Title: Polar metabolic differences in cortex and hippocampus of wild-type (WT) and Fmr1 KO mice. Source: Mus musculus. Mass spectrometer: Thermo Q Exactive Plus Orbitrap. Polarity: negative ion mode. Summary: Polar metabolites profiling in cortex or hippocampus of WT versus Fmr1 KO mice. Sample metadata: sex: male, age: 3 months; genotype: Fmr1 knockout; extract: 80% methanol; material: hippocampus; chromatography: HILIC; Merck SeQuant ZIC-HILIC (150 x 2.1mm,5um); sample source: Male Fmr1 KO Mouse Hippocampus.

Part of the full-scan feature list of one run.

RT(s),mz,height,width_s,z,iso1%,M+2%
448,287.052,1.9e6,16,1,11,-
448,285.536,9.6e5,20,2,19,-
448,323.079,9.4e5,15,1,12,-
449,437.026,8.7e5,20,-,-,-
452,245.043,2.2e7,13,-,-,-
454,89.023,2.0e7,16,-,-,-
454,246.046,1.5e6,13,-,-,-
457,211.001,1.7e6,16,1,6,-
458,554.149,8.3e5,12,1,21,-
460,325.095,8.5e5,13,1,12,3
463,360.087,1.1e6,20,1,17,4
464,179.055,8.9e5,17,1,7,-
466,181.071,3.0e6,17,1,7,-
466,87.007,1.0e6,7,-,-,-
470,165.039,3.0e6,17,1,6,1
470,88.039,2.9e6,6,-,-,-
470,378.097,1.4e6,21,1,15,4
470,331.555,9.3e5,21,1,6,-
471,664.118,6.5e6,21,1,25,5
471,290.088,1.9e6,16,-,-,-
471,87.007,1.8e6,6,-,-,-
471,197.807,1.3e6,21,-,-,-
471,217.048,8.8e5,16,-,-,-
472,617.205,1.9e6,13,1,26,7
473,195.810,9.7e5,21,-,-,-
474,766.109,1.8e6,27,1,31,10
474,99.007,1.8e6,11,-,-,-
474,308.099,3.2e7,14,1,12,2
476,171.005,9.7e6,23,-,-,-
476,129.018,1.9e6,21,-,-,-
476,145.013,1.8e6,16,1,6,-
476,111.007,9.4e5,8,1,6,-
476,227.999,8.6e5,28,-,-,-
476,256.095,3.0e6,23,-,-,-
476,382.550,2.4e6,27,-,-,-
477,318.096,3.1e6,23,1,11,2
477,655.162,3.0e6,11,1,27,-
477,197.021,2.4e6,21,1,6,-
480,89.023,2.5e7,8,-,-,-
480,118.050,3.3e6,13,1,5,-
481,292.072,4.8e6,17,1,9,33
481,228.993,4.1e6,27,-,-,-
483,226.996,1.2e7,27,-,-,-
483,603.159,5.3e6,16,1,21,5
483,275.054,2.0e6,18,1,10,31
483,99.007,2.0e6,11,-,-,-
483,78.958,1.4e6,25,-,-,-
483,263.071,1.1e6,21,-,-,-
483,111.007,1.0e6,21,-,-,-
484,88.039,7.5e7,8,-,-,-
484,242.080,7.8e6,17,1,8,-
484,173.008,4.5e6,18,1,7,-
484,154.061,4.2e6,18,-,-,-
484,134.046,1.2e6,10,-,-,-
485,195.050,5.0e6,27,1,8,-
485,106.040,3.0e6,6,-,-,-
487,166.038,2.9e6,14,-,-,-
487,118.050,1.9e6,7,-,-,-
487,131.064,1.8e6,10,-,-,-
487,168.035,1.1e6,14,-,-,-
487,226.012,1.7e6,27,1,8,-
488,387.165,1.2e7,15,1,13,-
488,559.247,1.2e6,10,1,16,33
488,297.108,1.0e6,10,-,-,-
489,690.317,8.3e5,10,1,30,35
490,142.997,1.1e7,25,-,-,-
490,127.050,1.2e6,6,-,-,-
491,88.039,1.2e8,8,-,-,-
491,130.061,4.8e7,17,-,-,-
491,208.985,4.0e6,24,-,-,-
491,261.132,2.6e6,12,1,9,-
491,346.039,1.3e6,25,-,-,-
491,283.113,8.4e5,14,1,8,-
493,89.023,3.2e7,7,1,3,1
493,210.982,1.3e6,25,-,-,-
493,523.271,8.6e5,9,1,19,-
493,739.265,8.5e5,14,1,29,-
493,654.340,1.0e6,8,1,27,-
494,477.125,2.5e6,17,1,15,-
494,131.064,2.0e6,10,1,14,-
494,129.018,1.8e6,11,1,7,-
494,793.172,1.8e6,21,1,33,8
494,392.201,1.4e6,11,1,10,-
494,346.056,2.0e8,25,1,11,2
494,608.195,2.9e6,17,-,-,-
495,112.050,2.6e7,20,1,4,-
495,134.046,1.4e6,11,-,-,-
495,88.042,8.8e5,7,-,-,-
496,693.119,1.3e7,23,1,24,-
498,88.039,9.5e7,7,-,-,-
498,79.956,1.2e6,4,-,-,-
498,202.071,1.2e6,23,-,-,-
498,181.028,8.5e5,17,-,-,-
500,662.102,2.1e6,27,1,26,-
500,218.066,1.4e6,15,-,-,-
500,147.029,9.6e5,31,-,-,-
500,139.983,8.9e5,11,-,-,-
500,319.078,8.3e5,7,1,13,9
500,540.054,3.7e6,28,1,18,5
501,145.061,1.4e8,15,1,0,1
501,127.050,1.6e7,15,1,6,1
501,188.056,1.6e7,17,1,8,-
501,128.034,9.9e6,15,-,-,-
501,146.064,7.5e6,15,1,2,-
501,79.956,5.7e6,4,-,-,-
501,161.044,3.5e6,6,-,-,-
501,146.058,1.0e6,15,-,-,-
501,333.050,2.0e6,9,1,9,6
502,126.002,1.2e7,6,-,-,-
502,231.062,1.5e6,14,-,-,-
503,471.070,2.2e7,10,1,14,3
504,87.007,3.3e6,6,-,-,-
504,109.039,1.1e6,17,-,-,-
504,787.118,9.9e5,10,1,31,-
505,106.040,1.7e6,4,-,-,-
505,165.018,1.7e6,15,1,11,-
505,121.028,1.1e6,17,-,-,-
505,107.035,1.1e6,4,-,-,-
505,596.085,9.1e5,8,1,15,9
505,505.106,1.3e6,7,1,15,13
505,522.088,9.7e5,8,1,18,5
507,161.044,3.8e6,20,1,7,-
507,124.010,2.9e6,4,-,-,-
507,630.121,1.6e6,7,1,19,17
507,131.045,8.9e5,23,-,-,-
508,175.014,1.1e6,13,-,-,-
509,126.010,3.3e6,10,-,-,-
509,102.055,2.0e6,8,-,-,-
509,123.992,1.2e6,6,-,-,-
511,93.972,1.8e6,8,-,-,-
511,123.961,1.2e6,10,-,-,-
512,79.956,2.1e7,6,-,-,-
512,130.050,3.1e6,4,-,-,-
512,301.043,1.3e6,15,1,19,-
512,359.043,1.0e7,13,1,14,3
514,124.006,6.5e8,20,1,2,5
514,175.024,3.6e8,17,1,7,1
514,249.022,3.7e7,17,1,4,8
514,88.039,5.4e6,8,-,-,-
514,749.082,5.0e6,14,1,26,31
514,125.005,4.9e6,21,-,-,-
514,125.003,2.7e6,20,-,-,-
514,358.046,2.5e6,13,-,-,-
514,351.057,2.2e6,11,1,14,-
514,106.980,1.9e6,18,-,-,-
514,81.952,1.4e6,17,-,-,-
514,543.041,1.4e6,11,1,14,17
514,78.958,1.1e6,8,-,-,-
514,71.012,1.1e6,21,-,-,-
514,302.035,8.7e5,10,-,-,-
514,499.052,2.0e7,15,1,11,17
514,624.066,8.4e6,13,1,16,22
514,374.037,4.0e6,14,-,-,-
514,271.004,1.1e6,24,-,-,-
515,115.002,1.8e7,24,1,5,-
515,300.039,1.5e7,14,-,-,-
515,87.007,9.4e6,13,1,4,-
515,112.050,7.6e6,7,-,-,-
515,128.034,6.6e6,7,-,-,-
515,149.986,4.4e6,17,-,-,-
515,874.097,2.7e6,13,1,27,33
515,94.979,2.1e6,59,-,-,-
515,130.086,1.1e6,79,-,-,-
515,167.996,1.0e6,17,-,-,-
515,668.057,8.5e5,13,1,18,24
516,79.956,1.8e7,4,-,-,-
516,114.018,3.5e6,7,-,-,-
516,175.017,2.1e6,15,-,-,-
516,806.137,1.0e6,14,-,-,-
518,113.023,9.0e5,15,-,-,-
519,124.010,7.9e6,17,1,5,-
519,124.012,3.3e6,13,-,-,-
521,79.956,1.6e7,7,-,-,-
521,432.090,5.7e6,16,-,-,-
521,682.118,1.3e6,14,1,26,19
522,174.031,2.6e6,14,-,-,-
522,112.039,2.5e6,8,-,-,-
523,78.958,3.5e6,10,-,-,-
523,110.984,1.7e6,10,-,-,-
523,152.534,1.4e6,20,-,-,-
523,124.020,8.7e5,6,-,-,-
524,433.086,2.7e6,19,1,13,-
525,431.091,3.0e7,19,-,-,-
525,225.099,1.7e6,15,1,12,-
526,306.077,1.1e8,21,1,10,4
526,176.044,5.7e6,10,-,-,-
526,272.089,3.0e6,20,1,12,2
526,307.074,2.4e6,15,-,-,-
526,350.073,2.1e6,19,1,17,-
527,288.066,8.8e5,19,-,-,-
528,89.023,2.0e7,11,-,-,-
528,174.032,4.8e6,8,-,-,-
528,96.968,2.5e6,13,-,-,-
528,174.114,1.5e6,17,-,-,-
528,614.158,1.3e6,11,1,25,12
529,112.050,3.2e6,6,-,-,-
529,146.039,1.1e6,7,-,-,-
529,174.024,1.0e6,11,-,-,-
529,299.056,9.1e5,11,-,-,-
530,102.055,2.9e7,25,-,-,-
530,132.029,1.4e7,6,-,-,-
530,244.059,1.2e6,17,-,-,-
530,174.026,1.1e6,8,-,-,-
532,78.958,6.6e6,6,-,-,-
532,182.058,2.6e6,21,-,-,-
533,214.048,1.4e7,18,1,5,-
533,112.039,5.8e6,11,1,8,-
535,174.040,8.9e8,23,-,-,-
535,130.050,6.7e7,23,1,6,-
535,88.039,2.6e7,14,-,-,-
535,114.018,1.8e7,24,-,-,-
535,115.002,1.1e7,6,-,-,-
535,175.037,3.3e6,24,-,-,-
535,110.984,2.8e6,11,-,-,-
535,129.037,2.4e6,21,-,-,-
535,329.112,8.5e5,14,1,20,-
536,104.034,3.8e6,13,-,-,-
536,103.058,1.6e6,24,-,-,-
536,146.040,1.1e6,13,-,-,-
538,174.032,5.8e6,15,-,-,-
538,174.054,1.2e6,4,-,-,-
538,115.022,8.8e5,23,-,-,-
539,146.045,2.1e8,21,1,5,1
539,175.043,6.0e7,23,1,15,1
539,128.034,4.1e7,21,-,-,-
539,156.029,1.1e7,17,-,-,-
539,174.048,5.9e6,21,-,-,-
539,174.046,5.6e6,18,-,-,-
539,96.968,3.0e6,10,-,-,-
539,174.051,2.2e6,20,-,-,-
539,74.023,1.8e6,20,-,-,-
539,173.966,1.7e6,11,-,-,-
539,106.040,9.8e5,7,-,-,-
539,147.042,8.5e5,17,-,-,-
540,88.039,2.7e7,7,-,-,-
540,104.034,3.8e6,7,-,-,-
540,174.024,1.6e6,13,-,-,-
541,558.064,2.7e7,17,1,18,4
542,174.115,1.4e6,8,-,-,-
542,662.149,8.8e5,11,1,23,6
543,300.049,1.8e6,18,-,-,-
543,89.042,1.0e6,28,-,-,-
545,134.046,1.7e6,46,-,-,-
545,147.029,1.6e6,7,-,-,-
546,239.115,6.5e6,15,1,11,1
547,426.022,4.5e7,19,1,11,-
547,160.060,1.6e6,17,1,9,-
548,229.011,1.1e7,16,1,7,-
548,224.023,9.3e5,14,-,-,-
549,132.029,1.3e8,18,1,4,1
549,171.006,6.7e6,16,-,-,-
549,211.001,1.4e6,16,-,-,-
550,78.958,4.0e6,8,-,-,-
552,428.026,3.2e6,17,1,12,-
552,620.138,2.1e6,11,1,23,-
552,94.979,2.0e6,14,-,-,-
552,320.987,1.2e6,14,-,-,-
553,89.023,2.9e7,11,-,-,-
553,93.033,1.5e6,8,-,-,-
553,606.075,3.5e7,18,1,20,5
553,487.100,2.5e6,15,1,15,4
554,613.140,3.3e6,20,-,-,-
554,106.040,1.2e6,6,-,-,-
556,273.038,2.6e7,16,1,8,2
556,88.039,1.2e7,7,-,-,-
556,135.029,3.1e6,20,-,-,-
556,114.018,2.5e6,7,-,-,-
556,73.028,2.1e6,8,-,-,-
557,323.029,2.4e7,18,1,10,-
557,78.958,4.7e6,4,-,-,-
557,302.534,2.1e6,18,2,19,-
557,274.104,1.3e6,16,1,11,-
558,493.027,4.7e6,13,1,14,-
558,443.036,4.2e6,13,1,10,3
558,597.075,2.9e6,12,1,19,6
558,647.065,1.2e6,13,1,21,-
562,117.018,2.1e7,17,1,4,1
562,147.029,1.5e7,17,1,6,1
562,78.958,8.2e6,6,-,-,-
562,168.990,5.8e6,24,1,3,-
562,338.989,4.1e6,14,-,-,-
562,73.028,2.4e6,10,1,5,-
562,94.979,2.0e6,37,-,-,-
563,129.018,4.4e6,16,1,5,-
563,112.039,1.5e6,7,-,-,-
563,99.007,8.3e5,14,1,5,-
566,96.968,1.4e7,16,-,-,-
567,106.040,3.0e6,6,-,-,-
567,107.035,9.4e5,9,-,-,-
567,361.018,9.0e5,11,1,11,-
569,135.029,3.2e6,24,1,5,-
569,399.010,1.3e6,10,1,9,2
570,96.968,4.4e7,4,-,-,-
570,78.958,4.0e7,7,-,-,-
571,281.031,1.5e6,13,1,5,-
571,266.968,1.1e6,8,-,-,-
571,275.125,1.1e6,17,1,12,-
571,145.013,1.0e6,9,-,-,-
573,89.023,2.3e7,9,-,-,-
573,347.040,1.7e7,19,1,11,2
573,93.033,1.4e6,17,-,-,-
574,140.011,3.5e7,18,1,2,1
574,101.023,1.1e6,28,-,-,-
576,219.978,1.9e6,16,-,-,-
576,191.019,1.4e6,28,-,-,-
576,145.013,1.1e6,7,-,-,-
576,298.024,9.8e5,21,-,-,-
576,98.973,9.7e5,7,-,-,-
576,445.017,4.4e6,13,1,12,3
577,237.988,9.5e6,13,1,3,2
577,115.002,1.3e6,6,-,-,-
577,239.034,1.2e6,18,-,-,-
579,174.946,1.2e6,24,-,-,-
579,130.086,8.9e5,85,-,-,-
580,96.968,1.6e8,13,-,-,-
580,78.958,1.0e8,11,-,-,-
580,229.012,1.1e7,18,1,6,-
580,124.006,1.4e6,14,-,-,-
580,80.962,8.2e5,23,-,-,-
581,326.989,2.2e6,16,-,-,-
581,134.016,9.1e5,7,-,-,-
581,236.902,8.7e5,17,-,-,-
583,78.958,1.1e8,4,1,0,-
583,176.935,7.7e7,17,-,-,-
583,158.924,8.1e6,17,-,-,-
583,292.924,5.9e6,14,-,-,-
583,420.022,1.6e6,15,1,13,3
583,196.950,1.3e6,16,-,-,-
584,194.946,7.6e7,17,-,-,-
584,89.023,2.5e7,14,-,-,-
584,322.045,3.6e6,20,1,11,-
584,334.880,8.9e5,16,-,-,-
587,96.968,1.5e8,8,-,-,-
587,414.846,3.6e6,13,-,-,-
587,134.046,2.6e6,35,-,-,-
587,98.973,1.3e6,14,-,-,-
587,178.939,1.2e6,16,-,-,-
587,106.040,1.1e6,6,-,-,-
589,512.823,9.7e5,14,1,7,5
590,115.002,1.5e7,7,-,-,-
591,78.958,7.3e7,8,-,-,-
591,221.060,1.7e6,14,1,9,7
591,333.059,1.7e6,18,1,11,-
591,93.033,1.4e6,7,-,-,-
591,135.017,1.4e6,18,-,-,-
591,71.012,1.3e6,8,-,-,-
594,133.013,1.2e8,18,1,5,-
594,128.034,2.2e6,10,-,-,-
594,106.040,1.2e6,10,-,-,-
596,115.002,1.7e7,11,1,5,1
596,93.033,1.4e6,4,-,-,-
597,89.023,2.2e7,8,-,-,-
597,275.022,4.9e6,11,1,8,-
597,274.025,1.4e6,11,-,-,-
597,445.053,1.2e7,17,1,12,3
597,261.028,8.3e5,15,1,7,-
598,87.007,1.2e6,26,-,-,-
600,96.968,3.4e7,11,-,-,-
601,505.988,8.8e6,23,1,12,3
601,289.033,2.1e6,13,1,8,-
601,527.958,1.3e6,16,1,25,-
602,321.063,1.6e6,9,1,12,3
602,254.913,9.0e5,11,-,-,-
603,94.979,1.8e6,11,-,-,-
603,87.007,1.5e6,4,-,-,-
603,93.033,1.4e6,10,-,-,-
603,236.902,9.7e5,10,-,-,-
604,179.055,6.5e7,17,1,6,1
604,89.023,2.0e7,17,-,-,-
604,560.141,4.7e6,11,1,21,4
604,277.033,2.2e6,11,1,6,3
604,125.023,1.0e6,17,-,-,-
604,565.048,4.5e7,15,1,18,5
604,402.995,6.9e6,18,1,10,3
604,535.037,1.9e6,12,1,14,-
604,319.044,1.8e6,14,1,10,4
606,161.045,5.8e6,17,1,8,-
607,87.007,1.4e6,6,-,-,-
607,325.520,8.4e5,15,2,25,-
608,473.081,1.7e6,13,1,16,4
608,146.045,1.3e6,33,-,-,-
608,282.020,1.0e6,18,-,-,-
609,303.083,4.5e7,27,-,-,-
609,401.060,7.8e6,14,1,12,-
610,132.056,1.0e6,7,-,-,-
611,135.029,1.9e7,17,1,5,1
611,128.034,3.1e6,13,-,-,-
611,395.064,1.2e6,12,1,17,4
611,304.087,5.3e6,27,1,18,-
613,184.985,1.7e7,27,1,4,-
614,207.014,2.8e6,18,1,8,-
615,152.985,1.7e6,14,-,-,-
616,393.008,1.0e6,17,1,14,4
617,362.051,3.3e7,20,1,11,2
617,106.040,4.1e6,6,-,-,-
617,94.979,1.7e6,14,-,-,-
617,107.035,1.6e6,4,-,-,-
617,180.521,1.2e6,18,-,-,-
618,93.033,1.4e6,33,-,-,-
621,286.076,3.3e6,27,-,-,-
